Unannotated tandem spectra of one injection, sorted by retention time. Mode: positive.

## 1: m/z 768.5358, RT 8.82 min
|| m/z || intensidade ||
|| 670.6476 || 100 ||
|| 751.6287 || 84 ||
|| 611.2654 || 78 ||
|| 733.8151 || 77 ||
|| 656.6345 || 62 ||
|| 730.3735 || 57 ||
|| 435.1162 || 52 ||
|| 715.6754 || 46 ||
|| 442.1053 || 45 ||
|| 638.4973 || 42 ||
|| 493.5005 || 42 ||
|| 199.2469 || 40 ||
|| 654.7992 || 39 ||
|| 707.4974 || 37 ||
|| 424.5109 || 37 ||
|| 449.3684 || 31 ||
|| 563.7370 || 30 ||
|| 705.5719 || 29 ||
|| 634.9342 || 28 ||
|| 492.4499 || 27 ||
|| 619.3376 || 26 ||
|| 627.2246 || 24 ||
|| 464.5233 || 23 ||
|| 550.4375 || 23 ||
|| 725.4242 || 23 ||
|| 596.7262 || 23 ||
|| 667.6553 || 20 ||
|| 500.5223 || 19 ||

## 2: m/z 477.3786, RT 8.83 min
|| m/z || intensidade ||
|| 376.4054 || 100 ||
|| 377.3643 || 68 ||
|| 209.2236 || 43 ||
|| 459.4866 || 18 ||
|| 378.3774 || 18 ||
|| 364.3992 || 17 ||
|| 390.3727 || 10 ||
|| 432.3789 || 9 ||
|| 419.4680 || 6 ||
|| 445.3250 || 6 ||
|| 460.4434 || 4 ||
|| 431.5019 || 3 ||
|| 414.4609 || 3 ||
|| 417.4271 || 3 ||
|| 374.3929 || 3 ||
|| 399.4072 || 2 ||
|| 427.4836 || 2 ||
|| 441.3841 || 2 ||

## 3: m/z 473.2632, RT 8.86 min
|| m/z || intensidade ||
|| 374.3521 || 100 ||
|| 455.3955 || 67 ||
|| 454.4202 || 35 ||
|| 441.3525 || 22 ||
|| 417.3717 || 20 ||
|| 456.4571 || 19 ||
|| 370.3820 || 19 ||
|| 426.4052 || 17 ||
|| 413.3571 || 15 ||
|| 427.3436 || 14 ||
|| 253.2997 || 13 ||
|| 437.4245 || 12 ||
|| 415.3900 || 12 ||
|| 409.4382 || 12 ||
|| 425.4597 || 10 ||
|| 428.4642 || 10 ||
|| 388.3652 || 8 ||
|| 357.3719 || 8 ||
|| 410.4463 || 8 ||
|| 397.4566 || 8 ||
|| 102.1304 || 8 ||
|| 265.2393 || 7 ||
|| 400.3474 || 7 ||
|| 379.1101 || 7 ||
|| 267.2964 || 7 ||
|| 399.4537 || 7 ||
|| 341.3545 || 7 ||
|| 353.3159 || 7 ||

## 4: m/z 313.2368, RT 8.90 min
|| m/z || intensidade ||
|| 225.2821 || 100 ||
|| 283.2804 || 93 ||
|| 99.1279 || 82 ||
|| 191.1841 || 72 ||
|| 171.2131 || 58 ||
|| 277.3417 || 47 ||
|| 253.2332 || 44 ||
|| 155.0166 || 30 ||
|| 271.3311 || 28 ||
|| 225.9955 || 23 ||
|| 140.1322 || 19 ||
|| 239.2925 || 18 ||
|| 231.2799 || 13 ||
|| 111.0116 || 11 ||
|| 141.1415 || 11 ||
|| 285.3510 || 11 ||
|| 284.2788 || 10 ||
|| 143.1605 || 8 ||
|| 269.2987 || 8 ||
|| 243.2641 || 8 ||
|| 152.1573 || 7 ||
|| 94.8606 || 7 ||
|| 235.2699 || 6 ||
|| 237.8600 || 6 ||
|| 217.2200 || 6 ||
|| 203.1957 || 5 ||
|| 191.9671 || 5 ||
|| 278.2971 || 5 ||

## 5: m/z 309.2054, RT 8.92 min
|| m/z || intensidade ||
|| 195.2148 || 100 ||
|| 291.2978 || 54 ||
|| 237.2914 || 12 ||
|| 253.3094 || 9 ||
|| 251.3097 || 6 ||
|| 273.2103 || 5 ||
|| 193.2072 || 4 ||
|| 196.0212 || 4 ||
|| 263.2240 || 4 ||
|| 292.2382 || 4 ||
|| 271.9502 || 4 ||
|| 299.9429 || 3 ||
|| 183.2274 || 3 ||
|| 141.0974 || 3 ||
|| 209.2187 || 3 ||
|| 265.3272 || 2 ||

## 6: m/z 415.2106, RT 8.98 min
|| m/z || intensidade ||
|| 119.1387 || 100 ||
|| 120.1589 || 28 ||
|| 295.2953 || 20 ||
|| 296.3290 || 12 ||
|| 398.4348 || 8 ||
|| 127.0834 || 7 ||
|| 397.4098 || 5 ||
|| 277.2222 || 5 ||
|| 133.0752 || 5 ||
|| 278.2756 || 4 ||
|| 371.3627 || 3 ||
|| 279.3087 || 3 ||
|| 399.4859 || 3 ||
|| 247.1289 || 3 ||
|| 128.0648 || 2 ||

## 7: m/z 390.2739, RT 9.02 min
|| m/z || intensidade ||
|| 372.4000 || 100 ||
|| 306.2892 || 60 ||
|| 307.3085 || 34 ||
|| 371.4090 || 20 ||
|| 316.3699 || 15 ||
|| 293.3182 || 14 ||
|| 308.2877 || 14 ||
|| 373.3721 || 13 ||
|| 345.3058 || 9 ||
|| 327.2780 || 8 ||
|| 288.2996 || 8 ||
|| 302.3369 || 8 ||
|| 278.3219 || 7 ||
|| 292.3471 || 7 ||
|| 330.3286 || 7 ||
|| 332.3593 || 6 ||
|| 287.3239 || 6 ||
|| 348.3948 || 6 ||
|| 358.1267 || 6 ||
|| 331.3567 || 5 ||
|| 362.4099 || 5 ||
|| 344.4279 || 4 ||
|| 209.1402 || 4 ||
|| 346.3369 || 4 ||
|| 354.3503 || 3 ||
|| 260.3082 || 3 ||

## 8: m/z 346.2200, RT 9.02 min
|| m/z || intensidade ||
|| 329.3055 || 100 ||
|| 328.3207 || 46 ||
|| 140.1572 || 11 ||
|| 204.2155 || 9 ||
|| 283.3412 || 8 ||
|| 311.3595 || 6 ||
|| 310.3171 || 6 ||
|| 203.2278 || 5 ||
|| 327.3975 || 5 ||
|| 290.2961 || 4 ||
|| 171.1262 || 4 ||
|| 123.1593 || 4 ||
|| 337.1405 || 4 ||
|| 251.3058 || 3 ||
|| 272.2447 || 3 ||
|| 314.3554 || 3 ||
|| 274.3155 || 3 ||
|| 304.2874 || 3 ||
|| 253.3030 || 2 ||
|| 330.0465 || 2 ||
|| 151.0391 || 2 ||
|| 205.1339 || 2 ||
|| 169.2206 || 2 ||
|| 273.1770 || 2 ||

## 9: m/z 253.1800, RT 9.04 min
|| m/z || intensidade ||
|| 235.2735 || 100 ||
|| 195.1892 || 39 ||
|| 196.2445 || 14 ||
|| 217.2733 || 11 ||
|| 181.1875 || 10 ||
|| 180.2244 || 9 ||
|| 197.1538 || 9 ||
|| 225.2578 || 7 ||
|| 125.0027 || 7 ||
|| 133.0944 || 6 ||
|| 153.1847 || 6 ||
|| 179.1812 || 6 ||
|| 210.9705 || 6 ||
|| 221.2340 || 4 ||
|| 193.2443 || 4 ||
|| 169.0828 || 4 ||
|| 141.1647 || 4 ||
|| 177.0834 || 4 ||
|| 154.1576 || 3 ||
|| 151.1539 || 3 ||
|| 113.1210 || 3 ||
|| 197.7799 || 2 ||
|| 155.1444 || 2 ||
|| 161.1639 || 2 ||

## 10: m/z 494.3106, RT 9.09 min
|| m/z || intensidade ||
|| 477.4360 || 100 ||
|| 381.3614 || 7 ||
|| 209.1656 || 5 ||
|| 382.3728 || 4 ||
|| 449.4250 || 3 ||
|| 436.4150 || 3 ||
|| 475.5173 || 3 ||
|| 392.4319 || 3 ||
|| 462.1786 || 2 ||
|| 380.3796 || 2 ||
|| 478.2336 || 2 ||

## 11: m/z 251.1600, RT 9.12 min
|| m/z || intensidade ||
|| 233.2503 || 100 ||
|| 123.1298 || 33 ||
|| 149.1012 || 18 ||
|| 195.2216 || 15 ||
|| 215.2321 || 12 ||
|| 233.9974 || 9 ||
|| 193.2446 || 7 ||
|| 181.0788 || 6 ||
|| 177.2060 || 6 ||
|| 209.2194 || 6 ||
|| 151.1858 || 5 ||
|| 175.1678 || 5 ||
|| 129.1709 || 5 ||
|| 219.2090 || 4 ||
|| 109.0779 || 4 ||
|| 167.1310 || 4 ||
|| 163.1808 || 3 ||
|| 137.1480 || 3 ||
|| 135.1462 || 3 ||
|| 139.1860 || 2 ||

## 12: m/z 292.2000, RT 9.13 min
|| m/z || intensidade ||
|| 274.2786 || 100 ||
|| 251.1395 || 33 ||
|| 260.2461 || 28 ||
|| 275.2091 || 25 ||
|| 246.2824 || 23 ||
|| 233.2966 || 13 ||
|| 209.2599 || 13 ||
|| 218.2266 || 11 ||
|| 149.1067 || 11 ||
|| 236.2418 || 10 ||
|| 232.2955 || 10 ||
|| 235.2822 || 9 ||
|| 150.1608 || 9 ||
|| 204.2527 || 7 ||
|| 245.1821 || 7 ||
|| 247.2505 || 6 ||
|| 207.1851 || 5 ||
|| 256.2066 || 5 ||
|| 220.2609 || 5 ||
|| 123.1448 || 5 ||
|| 202.2571 || 5 ||
|| 217.2668 || 5 ||
|| 221.2749 || 4 ||
|| 257.3231 || 4 ||
|| 230.2742 || 4 ||
|| 228.2911 || 4 ||
|| 137.1333 || 4 ||
|| 234.2777 || 3 ||

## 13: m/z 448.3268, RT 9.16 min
|| m/z || intensidade ||
|| 430.4910 || 100 ||
|| 403.3300 || 51 ||
|| 431.4659 || 29 ||
|| 375.4495 || 25 ||
|| 374.3566 || 24 ||
|| 429.4867 || 22 ||
|| 416.4915 || 13 ||
|| 432.3881 || 12 ||
|| 308.3795 || 10 ||
|| 392.4563 || 9 ||
|| 240.9985 || 9 ||
|| 372.4497 || 7 ||
|| 413.3809 || 7 ||
|| 345.3968 || 6 ||
|| 211.1904 || 6 ||
|| 347.3413 || 6 ||
|| 334.4153 || 6 ||
|| 439.4753 || 6 ||
|| 389.4706 || 6 ||
|| 369.4304 || 6 ||
|| 336.4087 || 6 ||
|| 364.3870 || 6 ||
|| 318.3763 || 6 ||
|| 387.7092 || 5 ||
|| 360.4471 || 5 ||
|| 324.2703 || 5 ||
|| 371.3436 || 4 ||
|| 415.4970 || 4 ||

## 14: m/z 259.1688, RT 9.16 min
|| m/z || intensidade ||
|| 203.1747 || 100 ||
|| 137.1528 || 60 ||
|| 241.2903 || 46 ||
|| 215.2411 || 44 ||
|| 149.1625 || 19 ||
|| 185.2070 || 7 ||
|| 135.1654 || 6 ||
|| 203.9284 || 6 ||
|| 189.2261 || 5 ||
|| 199.2014 || 4 ||
|| 223.0518 || 4 ||
|| 242.2115 || 4 ||
|| 216.0716 || 3 ||
|| 213.2675 || 3 ||
|| 175.2073 || 3 ||

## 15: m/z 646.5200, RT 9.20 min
|| m/z || intensidade ||
|| 534.5804 || 100 ||
|| 507.5742 || 30 ||
|| 533.6501 || 15 ||
|| 506.5921 || 8 ||
|| 535.2496 || 6 ||
|| 395.4059 || 4 ||
|| 140.1615 || 3 ||
|| 628.6982 || 3 ||
|| 631.7267 || 3 ||
|| 532.6190 || 2 ||

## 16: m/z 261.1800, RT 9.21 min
|| m/z || intensidade ||
|| 243.2711 || 100 ||
|| 203.2301 || 49 ||
|| 149.1480 || 19 ||
|| 215.2556 || 15 ||
|| 205.2030 || 15 ||
|| 139.0849 || 14 ||
|| 201.1891 || 12 ||
|| 219.2481 || 10 ||
|| 135.1226 || 9 ||
|| 163.1855 || 7 ||
|| 244.2357 || 6 ||
|| 187.1548 || 6 ||
|| 147.0734 || 5 ||
|| 177.2233 || 5 ||
|| 189.2197 || 4 ||
|| 191.1927 || 4 ||
|| 185.2208 || 4 ||
|| 231.2755 || 3 ||
|| 121.1146 || 3 ||
|| 165.1947 || 3 ||
|| 225.2611 || 2 ||

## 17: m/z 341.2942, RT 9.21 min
|| m/z || intensidade ||
|| 323.2830 || 100 ||
|| 309.3512 || 94 ||
|| 268.2699 || 37 ||
|| 269.2915 || 31 ||
|| 257.1975 || 25 ||
|| 132.1422 || 20 ||
|| 281.2880 || 14 ||
|| 225.2096 || 14 ||
|| 219.1503 || 13 ||
|| 295.2914 || 13 ||
|| 324.2316 || 11 ||
|| 267.2538 || 10 ||
|| 285.2504 || 10 ||
|| 239.2232 || 9 ||
|| 305.3170 || 8 ||
|| 299.2543 || 7 ||
|| 313.3893 || 7 ||
|| 310.1281 || 6 ||
|| 149.0978 || 6 ||
|| 255.2567 || 5 ||
|| 297.3222 || 5 ||
|| 273.2712 || 4 ||
|| 240.1708 || 4 ||
|| 183.1512 || 4 ||
|| 265.2997 || 4 ||
|| 251.2765 || 4 ||
|| 155.1466 || 4 ||
|| 253.2686 || 3 ||

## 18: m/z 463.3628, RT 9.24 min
|| m/z || intensidade ||
|| 376.3827 || 100 ||
|| 446.2999 || 42 ||
|| 418.3774 || 29 ||
|| 445.4453 || 24 ||
|| 390.4083 || 18 ||
|| 375.4506 || 10 ||
|| 417.3954 || 8 ||
|| 444.5369 || 4 ||
|| 403.3188 || 4 ||
|| 431.3661 || 4 ||
|| 407.3448 || 3 ||
|| 350.3223 || 3 ||
|| 419.3914 || 3 ||
|| 404.6990 || 3 ||
|| 400.4240 || 2 ||
|| 351.3302 || 2 ||
|| 406.3756 || 2 ||

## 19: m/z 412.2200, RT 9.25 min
|| m/z || intensidade ||
|| 394.4359 || 100 ||
|| 393.3793 || 36 ||
|| 395.4414 || 35 ||
|| 311.2671 || 26 ||
|| 338.3851 || 19 ||
|| 329.2664 || 14 ||
|| 169.1108 || 12 ||
|| 310.2510 || 11 ||
|| 355.3344 || 10 ||
|| 328.4038 || 9 ||
|| 337.2968 || 7 ||
|| 356.4305 || 7 ||
|| 377.4451 || 6 ||
|| 298.3266 || 6 ||
|| 327.2983 || 6 ||
|| 376.4390 || 6 ||
|| 366.4473 || 6 ||
|| 379.4048 || 5 ||
|| 352.3146 || 5 ||
|| 380.4553 || 5 ||

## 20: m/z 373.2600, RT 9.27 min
|| m/z || intensidade ||
|| 355.4311 || 100 ||
|| 356.3259 || 69 ||
|| 359.3976 || 38 ||
|| 316.7634 || 30 ||
|| 328.3192 || 18 ||
|| 311.3532 || 13 ||
|| 290.2957 || 10 ||
|| 275.3266 || 10 ||
|| 315.3456 || 9 ||
|| 271.3139 || 9 ||
|| 297.3006 || 6 ||
|| 265.3271 || 6 ||
|| 358.3183 || 6 ||
|| 365.0124 || 5 ||
|| 341.3568 || 4 ||
|| 303.3697 || 4 ||
|| 111.0835 || 4 ||
|| 218.2497 || 4 ||
|| 357.3475 || 4 ||
|| 138.1496 || 3 ||
|| 327.3931 || 3 ||
|| 335.2866 || 3 ||
|| 123.1664 || 3 ||
|| 235.2004 || 3 ||
|| 337.2659 || 2 ||
|| 139.0401 || 2 ||
|| 214.2050 || 2 ||

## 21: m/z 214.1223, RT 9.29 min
|| m/z || intensidade ||
|| 158.0269 || 100 ||
|| 193.8361 || 30 ||
|| 136.0780 || 26 ||
|| 172.2244 || 24 ||
|| 151.1893 || 20 ||
|| 122.0573 || 20 ||
|| 148.1503 || 17 ||
|| 150.0136 || 16 ||
|| 164.8327 || 11 ||
|| 183.1346 || 10 ||
|| 197.9951 || 8 ||

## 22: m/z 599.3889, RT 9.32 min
|| m/z || intensidade ||
|| 298.2797 || 100 ||
|| 385.3940 || 100 ||
|| 210.2317 || 91 ||
|| 467.4891 || 81 ||
|| 216.1831 || 53 ||
|| 416.3782 || 49 ||
|| 302.3190 || 24 ||
|| 581.5706 || 16 ||
|| 539.5148 || 11 ||
|| 567.5298 || 9 ||
|| 184.1877 || 7 ||
|| 525.5638 || 7 ||
|| 538.5371 || 6 ||
|| 541.5009 || 5 ||
|| 411.3848 || 5 ||
|| 424.4713 || 5 ||
|| 445.4029 || 4 ||
|| 211.0440 || 4 ||
|| 216.9449 || 4 ||
|| 468.4961 || 3 ||
|| 393.4505 || 3 ||
|| 159.2039 || 3 ||
|| 299.1339 || 3 ||
|| 333.3941 || 3 ||
|| 351.3502 || 3 ||
|| 523.4834 || 3 ||
|| 202.2466 || 3 ||
|| 253.3085 || 3 ||

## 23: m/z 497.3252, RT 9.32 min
|| m/z || intensidade ||
|| 410.2195 || 100 ||
|| 384.2699 || 27 ||
|| 140.1430 || 17 ||
|| 213.1451 || 9 ||
|| 123.0802 || 9 ||
|| 385.2689 || 7 ||
|| 123.0415 || 7 ||
|| 423.3058 || 5 ||
|| 365.2636 || 5 ||
|| 229.1405 || 5 ||
|| 195.0967 || 5 ||
|| 279.1893 || 5 ||
|| 116.1066 || 5 ||
|| 97.0644 || 5 ||
|| 113.0593 || 5 ||
|| 123.1169 || 5 ||
|| 223.0898 || 5 ||
|| 138.1272 || 5 ||
|| 149.0582 || 5 ||
|| 440.2072 || 5 ||
|| 100.1114 || 4 ||
|| 181.0840 || 4 ||
|| 121.1013 || 4 ||
|| 107.0853 || 4 ||
|| 140.1077 || 4 ||
|| 460.7153 || 4 ||
|| 289.1690 || 4 ||
|| 255.9596 || 3 ||

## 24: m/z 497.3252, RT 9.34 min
|| m/z || intensidade ||
|| 410.3537 || 100 ||
|| 479.4517 || 60 ||
|| 384.3867 || 52 ||
|| 480.3865 || 28 ||
|| 439.4392 || 25 ||
|| 437.4154 || 22 ||
|| 478.5175 || 21 ||
|| 465.4430 || 17 ||
|| 385.3998 || 12 ||
|| 423.4601 || 11 ||
|| 452.4721 || 11 ||
|| 409.6911 || 10 ||
|| 379.3845 || 10 ||
|| 451.4041 || 9 ||
|| 461.3480 || 8 ||
|| 438.4084 || 8 ||
|| 365.3639 || 7 ||
|| 412.4423 || 7 ||
|| 376.4521 || 6 ||
|| 433.4821 || 5 ||
|| 411.3371 || 5 ||
|| 453.4874 || 5 ||
|| 467.1431 || 5 ||
|| 396.3328 || 5 ||
|| 309.3693 || 5 ||
|| 267.2606 || 5 ||
|| 395.3817 || 4 ||
|| 383.4686 || 4 ||

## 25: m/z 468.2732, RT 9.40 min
|| m/z || intensidade ||
|| 450.4598 || 100 ||
|| 410.3991 || 68 ||
|| 449.5215 || 62 ||
|| 423.3862 || 55 ||
|| 451.4256 || 41 ||
|| 405.4800 || 35 ||
|| 408.4898 || 33 ||
|| 407.4668 || 25 ||
|| 436.4667 || 24 ||
|| 422.4854 || 21 ||
|| 393.4690 || 18 ||
|| 384.3640 || 15 ||
|| 433.4370 || 14 ||
|| 312.3867 || 14 ||
|| 366.3666 || 14 ||
|| 411.2846 || 12 ||
|| 335.3354 || 12 ||
|| 412.2567 || 11 ||
|| 391.4489 || 11 ||
|| 210.2585 || 10 ||
|| 432.5231 || 10 ||
|| 459.2038 || 9 ||
|| 434.5186 || 9 ||
|| 367.4202 || 9 ||
|| 336.4126 || 9 ||
|| 365.3828 || 9 ||
|| 435.4685 || 8 ||
|| 421.5166 || 8 ||

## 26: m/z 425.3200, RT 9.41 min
|| m/z || intensidade ||
|| 407.3871 || 100 ||
|| 408.3724 || 27 ||
|| 365.3562 || 25 ||
|| 369.1055 || 19 ||
|| 393.4014 || 18 ||
|| 380.4018 || 15 ||
|| 341.3773 || 14 ||
|| 367.3418 || 11 ||
|| 379.3554 || 10 ||
|| 351.2548 || 9 ||
|| 366.3927 || 9 ||
|| 410.4418 || 9 ||
|| 255.2834 || 8 ||
|| 406.3725 || 7 ||
|| 323.2863 || 7 ||
|| 353.4261 || 6 ||
|| 381.4629 || 5 ||
|| 271.2943 || 5 ||
|| 324.4048 || 5 ||
|| 383.3192 || 5 ||
|| 362.4113 || 5 ||
|| 123.1445 || 4 ||
|| 307.3090 || 4 ||
|| 303.3051 || 4 ||
|| 295.2608 || 4 ||
|| 261.2359 || 3 ||
|| 231.2561 || 3 ||
|| 267.3096 || 3 ||

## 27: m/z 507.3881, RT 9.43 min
|| m/z || intensidade ||
|| 507.3880 || 100 ||
|| 395.2629 || 54 ||
|| 353.2650 || 11 ||
|| 241.1401 || 9 ||
|| 435.3434 || 2 ||
|| 140.1066 || 1 ||

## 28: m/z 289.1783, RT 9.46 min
|| m/z || intensidade ||
|| 261.2981 || 100 ||
|| 229.2661 || 79 ||
|| 149.1633 || 78 ||
|| 243.2068 || 57 ||
|| 272.3151 || 46 ||
|| 247.3084 || 41 ||
|| 233.2722 || 39 ||
|| 270.3069 || 34 ||
|| 205.2566 || 31 ||
|| 201.2538 || 30 ||
|| 151.1958 || 22 ||
|| 135.0821 || 20 ||
|| 203.2385 || 18 ||
|| 191.2328 || 11 ||
|| 221.2160 || 9 ||
|| 246.2968 || 9 ||
|| 260.3208 || 9 ||
|| 243.8603 || 8 ||
|| 234.0548 || 8 ||
|| 190.2276 || 7 ||
|| 262.2448 || 7 ||
|| 125.1381 || 6 ||
|| 204.1295 || 6 ||
|| 139.1546 || 6 ||

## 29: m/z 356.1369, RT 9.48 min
|| m/z || intensidade ||
|| 338.3491 || 100 ||
|| 320.2734 || 78 ||
|| 311.2562 || 67 ||
|| 299.2873 || 60 ||
|| 321.3212 || 55 ||
|| 339.3927 || 50 ||
|| 337.3786 || 49 ||
|| 293.2922 || 30 ||
|| 300.2898 || 29 ||
|| 296.3086 || 18 ||
|| 295.3330 || 14 ||
|| 324.2870 || 14 ||
|| 257.2445 || 11 ||
|| 272.1988 || 11 ||
|| 309.3540 || 10 ||
|| 323.3339 || 10 ||
|| 281.2530 || 10 ||
|| 253.2446 || 9 ||
|| 268.2624 || 9 ||
|| 123.1540 || 9 ||
|| 267.2964 || 7 ||
|| 298.2971 || 7 ||
|| 279.3472 || 7 ||
|| 285.3270 || 7 ||
|| 341.3451 || 7 ||
|| 294.3625 || 6 ||
|| 319.3949 || 6 ||
|| 255.2892 || 6 ||

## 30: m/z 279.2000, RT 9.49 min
|| m/z || intensidade ||
|| 205.2249 || 100 ||
|| 223.2838 || 46 ||
|| 247.2771 || 44 ||
|| 262.2002 || 35 ||
|| 149.1297 || 35 ||
|| 260.3022 || 31 ||
|| 195.1975 || 27 ||
|| 203.2424 || 27 ||
|| 123.0722 || 24 ||
|| 137.1565 || 19 ||
|| 234.1207 || 9 ||
|| 193.2139 || 9 ||
|| 220.1672 || 9 ||
|| 125.1693 || 9 ||
|| 159.1964 || 7 ||

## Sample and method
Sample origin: Homo sapiens
Instrument: LTQ Orbitrap Velos
Sample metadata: treatment: mock infection; method: lipidomics LC-MS/MS positive mode, HSS T3 column, LTQ Orbitrap Velos; time: 12 h; material: primary human airway epithelial cells
Dataset: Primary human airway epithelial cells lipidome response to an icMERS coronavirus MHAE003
